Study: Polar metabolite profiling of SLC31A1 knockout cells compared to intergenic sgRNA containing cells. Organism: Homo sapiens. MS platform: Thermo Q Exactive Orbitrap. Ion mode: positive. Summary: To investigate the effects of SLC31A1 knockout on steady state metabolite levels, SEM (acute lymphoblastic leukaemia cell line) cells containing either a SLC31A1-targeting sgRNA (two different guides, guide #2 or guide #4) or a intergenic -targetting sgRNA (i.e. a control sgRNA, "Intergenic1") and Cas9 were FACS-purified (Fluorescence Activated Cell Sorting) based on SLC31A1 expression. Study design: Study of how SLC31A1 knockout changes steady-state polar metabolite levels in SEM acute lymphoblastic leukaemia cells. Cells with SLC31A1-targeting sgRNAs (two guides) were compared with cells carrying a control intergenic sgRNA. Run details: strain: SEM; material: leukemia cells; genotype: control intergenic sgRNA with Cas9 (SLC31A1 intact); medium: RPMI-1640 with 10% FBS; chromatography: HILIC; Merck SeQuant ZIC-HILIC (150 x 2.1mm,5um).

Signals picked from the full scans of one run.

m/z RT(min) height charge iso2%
203.066 7.04 1.2e5 - -
158.154 7.06 4.9e5 - -
164.055 7.06 2.0e5 - -
136.061 7.06 1.6e5 - -
379.086 7.06 1.4e5 - -
361.076 7.06 1.3e5 - -
371.054 7.08 1.7e5 - -
160.024 7.08 1.1e5 - -
183.076 7.10 3.6e5 - -
118.082 7.10 2.1e5 - -
226.107 7.10 2.0e5 - -
171.090 7.10 1.5e5 - -
201.051 7.10 1.3e5 - -
270.060 7.10 1.1e5 - -
245.065 7.12 5.0e5 1 -
182.048 7.12 3.8e5 - -
212.081 7.12 1.7e5 - -
238.071 7.12 1.3e5 - -
195.061 7.12 1.3e5 - -
288.203 7.12 1.3e5 - -
310.049 7.12 1.3e5 - -
100.094 7.12 1.3e5 - -
180.087 7.12 1.1e5 - -
123.097 7.14 1.1e6 - -
228.196 7.14 5.0e5 - -
76.088 7.14 4.1e5 - -
356.217 7.14 2.4e5 - -
159.113 7.14 2.1e5 - -
201.039 7.14 1.8e5 - -
368.158 7.14 1.7e5 - -
332.133 7.14 1.4e5 - -
178.035 7.14 1.3e5 - -
144.987 7.14 1.2e5 - -
294.081 7.14 1.1e5 - -
362.231 7.16 3.6e5 - -
165.127 7.16 3.3e5 - -
303.082 7.16 2.8e5 - -
277.102 7.16 2.3e5 - -
136.039 7.16 2.1e5 - -
124.105 7.16 1.9e5 - -
124.096 7.16 1.7e5 - -
276.071 7.16 1.5e5 - -
287.013 7.16 1.5e5 - -
244.118 7.16 1.4e5 - -
126.104 7.16 1.2e5 - -
506.310 7.16 1.1e5 - -
206.066 7.18 5.4e5 - -
187.108 7.18 4.5e5 - -
212.109 7.18 1.8e5 - -
364.123 7.18 1.7e5 - -
220.133 7.18 1.4e5 - -
124.063 7.18 1.2e5 - -
221.113 7.20 6.7e5 - -
199.071 7.20 3.3e5 - -
277.136 7.20 2.4e5 - -
181.061 7.20 1.7e5 - -
212.013 7.20 1.7e5 - -
217.082 7.22 1.0e6 1 -
187.071 7.22 7.3e5 - -
212.084 7.22 4.3e5 - -
103.039 7.22 4.0e5 - -
213.094 7.22 3.0e5 - -
228.047 7.22 1.4e5 - -
207.098 7.22 1.3e5 - -
207.063 7.22 1.3e5 - -
278.123 7.24 8.2e5 1 -
146.980 7.24 8.0e5 - -
299.118 7.24 4.4e5 - -
440.943 7.24 3.6e5 - -
234.097 7.24 3.5e5 - -
151.050 7.24 1.5e5 - -
212.179 7.24 1.3e5 - -
224.039 7.24 1.1e5 - -
260.113 7.26 4.7e5 - -
358.197 7.26 2.3e5 - -
145.986 7.26 1.2e5 - -
156.102 7.27 8.0e5 1 -
155.045 7.27 6.9e5 - -
137.035 7.27 4.0e5 - -
214.144 7.27 3.1e5 - -
109.040 7.27 1.9e5 - -
166.050 7.29 2.1e5 - -
244.094 7.29 1.8e5 - -
296.050 7.29 1.3e5 - -
103.955 7.29 1.2e5 - -
170.045 7.31 5.6e5 - -
168.029 7.31 2.4e5 - -
207.124 7.31 2.2e5 2 -
98.984 7.31 1.5e5 - -
116.065 7.33 9.9e5 - -
116.062 7.33 3.6e5 - -
246.145 7.33 1.4e5 - -
116.077 7.35 8.4e5 - -
122.079 7.35 5.8e5 - -
116.083 7.35 5.0e5 - -
116.056 7.35 3.9e5 - -
112.087 7.35 3.4e5 - -
101.071 7.35 3.3e5 - -
155.010 7.35 2.6e5 - -
166.097 7.35 2.0e5 - -
101.107 7.35 1.6e5 - -
327.158 7.37 6.2e5 - -
176.092 7.37 5.7e5 - -
194.048 7.37 4.0e5 - -
203.139 7.37 2.3e5 - -
329.047 7.37 1.8e5 - -
506.347 7.37 1.5e5 - -
84.064 7.37 1.5e5 - -
163.111 7.39 4.0e5 - -
354.202 7.39 3.8e5 - -
778.513 7.39 2.1e5 - -
498.280 7.39 1.9e5 - -
199.180 7.39 1.9e5 - -
333.172 7.39 1.8e5 - -
310.176 7.39 1.6e5 - -
160.034 7.39 1.4e5 - -
121.087 7.41 7.1e5 - -
324.092 7.41 2.5e5 - -
74.072 7.41 2.3e5 - -
99.055 7.41 2.3e5 - -
219.019 7.41 1.8e5 - -
456.917 7.41 1.2e5 - -
71.073 7.41 1.1e5 - -
122.088 7.43 6.1e5 - -
116.078 7.43 4.3e5 - -
122.120 7.43 3.6e5 - -
231.134 7.43 3.0e5 - -
122.050 7.43 2.2e5 - -
98.060 7.43 1.3e5 - -
237.148 7.43 1.3e5 - -
116.076 7.45 1.2e6 - -
241.154 7.45 1.0e6 1 -
130.159 7.45 4.7e5 - -
179.081 7.45 3.1e5 - -
208.060 7.45 1.4e5 - -
289.055 7.45 1.4e5 - -
779.517 7.45 1.4e5 - -
158.092 7.47 2.8e5 - -
163.075 7.47 1.7e5 - -
251.047 7.47 1.5e5 - -
786.161 7.49 2.2e5 - -
213.160 7.49 1.3e5 - -
194.102 7.49 1.1e5 - -
168.077 7.51 2.3e5 - -
136.062 7.51 1.4e5 - -
169.134 7.51 1.1e5 - -
243.965 7.52 1.7e5 - -
381.136 7.52 1.6e5 - -
155.045 7.54 1.1e6 - -
189.123 7.54 5.4e5 - -
95.024 7.54 4.7e5 - -
196.072 7.54 4.0e5 - -
237.109 7.54 2.5e5 - -
228.098 7.54 1.7e5 - -
171.138 7.54 1.5e5 - -
211.071 7.54 1.4e5 - -
182.092 7.54 1.1e5 - -
202.082 7.56 2.4e5 - -
72.081 7.56 1.2e5 - -
814.929 7.56 1.1e5 - -
170.064 7.58 2.6e5 - -
172.108 7.58 2.3e5 - -
230.077 7.58 2.2e5 - -
301.053 7.58 1.2e5 - -
257.076 7.58 1.1e5 - -
308.069 7.58 1.1e5 - -
192.077 7.60 1.7e5 - -
129.064 7.62 5.8e5 - -
151.050 7.62 3.2e5 - -
233.065 7.62 2.3e5 - -
194.113 7.62 1.8e5 - -
126.073 7.62 1.5e5 - -
215.111 7.62 1.4e5 - -
168.102 7.62 1.2e5 - -
91.054 7.62 1.1e5 - -
119.049 7.64 1.1e6 1 -
230.066 7.64 6.0e5 1 -
118.065 7.64 4.0e5 - -
233.135 7.64 3.1e5 - -
295.057 7.64 2.6e5 - -
303.082 7.64 1.8e5 - -
344.133 7.64 1.8e5 - -
121.065 7.64 1.6e5 - -
137.060 7.64 1.6e5 - -
144.096 7.66 8.1e5 - -
142.096 7.66 7.2e5 - -
129.092 7.66 3.3e5 - -
213.094 7.66 3.1e5 - -
243.097 7.66 2.4e5 - -
155.071 7.66 1.9e5 - -
533.982 7.66 1.4e5 - -
136.061 7.66 1.3e5 - -
98.078 7.66 1.2e5 - -
254.971 7.66 1.2e5 - -
173.081 7.68 7.7e5 - -
127.050 7.68 2.9e5 - -
229.155 7.68 2.4e5 - -
150.998 7.68 2.1e5 - -
202.118 7.68 1.9e5 - -
125.107 7.68 1.6e5 - -
